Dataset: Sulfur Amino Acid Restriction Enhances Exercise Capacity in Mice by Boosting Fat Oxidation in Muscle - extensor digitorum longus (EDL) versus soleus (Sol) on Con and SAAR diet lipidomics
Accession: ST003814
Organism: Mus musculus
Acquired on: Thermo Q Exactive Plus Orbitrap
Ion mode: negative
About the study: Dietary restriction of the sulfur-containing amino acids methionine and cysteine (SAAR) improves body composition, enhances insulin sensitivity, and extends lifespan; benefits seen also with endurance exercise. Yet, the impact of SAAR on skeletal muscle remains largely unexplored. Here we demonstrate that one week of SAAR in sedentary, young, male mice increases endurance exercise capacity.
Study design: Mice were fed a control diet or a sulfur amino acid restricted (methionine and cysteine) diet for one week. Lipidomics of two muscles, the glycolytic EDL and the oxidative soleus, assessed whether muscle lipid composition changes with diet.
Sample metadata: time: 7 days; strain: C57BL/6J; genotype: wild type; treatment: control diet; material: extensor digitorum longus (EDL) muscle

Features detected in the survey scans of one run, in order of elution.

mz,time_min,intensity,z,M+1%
862.788,18.88,4.5e5,1,48
739.520,18.88,1.2e5,-,-
824.772,18.88,1.0e5,-,-
663.914,18.88,8.1e4,-,-
723.725,18.90,1.5e5,1,60
780.747,18.90,1.3e5,-,-
759.971,18.90,1.1e5,3,136
742.996,18.90,9.7e4,-,-
653.480,18.90,9.4e4,-,-
343.176,18.90,7.8e4,-,-
996.790,18.92,1.1e5,-,-
598.517,18.92,8.8e4,-,-
231.087,18.92,7.8e4,-,-
727.530,18.92,7.7e4,-,-
709.709,18.95,1.2e5,-,-
729.678,18.95,8.3e4,-,-
375.166,18.95,7.4e4,-,-
582.368,18.95,6.9e4,-,-
734.953,18.95,6.8e4,-,-
792.745,18.97,1.4e5,-,-
888.803,18.97,1.2e5,-,-
761.300,18.97,9.9e4,-,-
726.672,18.97,8.1e4,-,-
427.234,18.97,6.4e4,-,-
820.654,18.97,6.3e4,-,-
474.286,18.99,8.4e4,-,-
857.595,18.99,7.3e4,-,-
461.145,18.99,7.0e4,-,-
209.155,18.99,6.6e4,-,-
283.110,19.02,8.8e4,-,-
698.605,19.02,7.9e4,-,-
349.242,19.02,7.8e4,-,-
461.239,19.02,6.9e4,-,-
821.645,19.02,6.6e4,-,-
982.774,19.02,6.3e4,-,-
476.339,19.04,1.3e5,-,-
331.140,19.04,7.2e4,-,-
859.659,19.04,7.2e4,-,-
957.851,19.04,7.0e4,-,-
660.918,19.04,6.7e4,-,-
